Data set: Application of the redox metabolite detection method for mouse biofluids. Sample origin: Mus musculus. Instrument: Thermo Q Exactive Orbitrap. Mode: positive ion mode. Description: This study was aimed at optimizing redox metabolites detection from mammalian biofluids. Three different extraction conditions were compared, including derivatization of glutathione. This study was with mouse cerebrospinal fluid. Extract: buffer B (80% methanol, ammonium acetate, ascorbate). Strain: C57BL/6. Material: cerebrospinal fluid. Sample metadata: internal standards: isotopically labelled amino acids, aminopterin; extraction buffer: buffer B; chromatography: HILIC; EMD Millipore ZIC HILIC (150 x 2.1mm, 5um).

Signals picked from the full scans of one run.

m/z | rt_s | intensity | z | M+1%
74.096 | 174 | 1.2e7 | - | -
155.118 | 174 | 2.3e5 | - | -
188.055 | 174 | 1.4e5 | - | -
171.076 | 175 | 1.5e6 | 1 | 8
146.045 | 175 | 1.4e5 | - | -
74.096 | 180 | 1.3e7 | - | -
229.081 | 180 | 1.1e5 | - | -
159.029 | 181 | 3.6e5 | - | -
169.097 | 181 | 3.0e5 | - | -
202.993 | 181 | 1.2e5 | - | -
157.061 | 186 | 1.3e6 | 1 | 6
144.982 | 186 | 1.2e6 | 1 | 6
159.040 | 186 | 3.9e5 | - | -
143.045 | 186 | 2.0e5 | - | -
137.071 | 186 | 1.7e5 | - | -
149.013 | 186 | 1.4e5 | - | -
233.914 | 186 | 1.2e5 | 1 | 26
176.055 | 186 | 1.1e5 | - | -
155.081 | 188 | 1.3e6 | 1 | 8
253.191 | 188 | 6.7e5 | 1 | 12
191.066 | 188 | 4.7e5 | 1 | 8
83.060 | 188 | 2.7e5 | - | -
407.269 | 188 | 2.3e5 | - | -
201.087 | 188 | 1.6e5 | - | -
415.042 | 188 | 1.5e5 | - | -
358.979 | 188 | 1.2e5 | - | -
74.096 | 192 | 1.0e7 | - | -
90.055 | 192 | 4.3e5 | - | -
123.055 | 194 | 5.8e6 | 1 | 7
153.066 | 195 | 1.1e6 | 1 | 8
154.050 | 195 | 2.3e5 | - | -
141.102 | 197 | 2.0e5 | - | -
291.118 | 197 | 1.2e5 | - | -
120.065 | 198 | 4.0e5 | - | -
192.087 | 200 | 1.4e6 | 1 | 8
234.097 | 200 | 3.7e5 | - | -
165.013 | 200 | 1.6e5 | - | -
236.998 | 201 | 2.2e5 | - | -
315.070 | 203 | 1.5e5 | - | -
143.081 | 204 | 1.4e5 | - | -
74.096 | 206 | 9.0e6 | - | -
187.071 | 206 | 7.0e5 | 1 | 8
178.123 | 206 | 1.2e5 | - | -
121.040 | 212 | 2.7e5 | - | -
139.050 | 212 | 2.0e5 | - | -
354.156 | 213 | 4.2e6 | 1 | 14
353.160 | 213 | 1.1e6 | - | -
272.060 | 213 | 3.0e5 | - | -
458.129 | 213 | 2.7e5 | 1 | 21
382.187 | 213 | 2.5e5 | - | -
309.098 | 213 | 1.9e5 | - | -
457.133 | 213 | 1.4e5 | - | -
326.125 | 215 | 1.1e6 | 1 | 12
325.128 | 215 | 2.9e5 | - | -
277.015 | 215 | 1.6e5 | - | -
430.098 | 215 | 1.1e5 | - | -
300.091 | 216 | 5.1e5 | 1 | 7
208.081 | 216 | 2.5e5 | - | -
248.124 | 216 | 2.0e5 | - | -
203.066 | 216 | 1.6e5 | - | -
299.095 | 216 | 1.3e5 | - | -
239.175 | 218 | 1.5e6 | 1 | 16
343.130 | 218 | 7.2e5 | 1 | 14
188.055 | 218 | 4.1e5 | - | -
185.092 | 219 | 1.3e7 | 1 | 9
207.074 | 219 | 1.3e6 | 1 | 7
167.081 | 219 | 8.3e5 | 1 | 9
222.097 | 219 | 6.9e5 | 1 | 10
230.987 | 219 | 4.5e5 | 1 | 8
342.134 | 219 | 2.1e5 | - | -
169.061 | 219 | 2.0e5 | - | -
286.103 | 219 | 1.5e5 | - | -
149.071 | 221 | 2.8e5 | - | -
74.096 | 224 | 8.0e6 | - | -
154.061 | 224 | 1.9e5 | - | -
464.373 | 225 | 2.5e5 | - | -
113.075 | 225 | 1.1e5 | - | -
113.071 | 227 | 1.6e7 | 1 | 6
127.086 | 227 | 2.7e6 | 1 | 6
95.060 | 227 | 5.4e5 | - | -
114.068 | 228 | 1.2e5 | - | -
150.112 | 231 | 2.8e5 | - | -
118.123 | 233 | 3.2e5 | - | -
150.076 | 233 | 1.9e5 | - | -
274.975 | 237 | 2.4e5 | - | -
74.096 | 239 | 7.4e6 | - | -
171.076 | 239 | 2.3e5 | - | -
243.097 | 239 | 1.9e5 | - | -
217.082 | 240 | 5.3e5 | 1 | 9
148.982 | 240 | 2.1e5 | - | -
400.967 | 240 | 1.1e5 | - | -
268.104 | 245 | 1.7e5 | - | -
74.096 | 251 | 7.1e6 | - | -
215.102 | 251 | 3.7e5 | - | -
180.087 | 252 | 2.5e6 | 1 | 7
252.107 | 252 | 3.5e5 | 1 | 9
220.118 | 257 | 3.1e6 | 1 | 11
157.097 | 257 | 5.7e5 | 1 | 7
242.099 | 257 | 1.7e5 | - | -
267.008 | 261 | 3.3e5 | 1 | 8
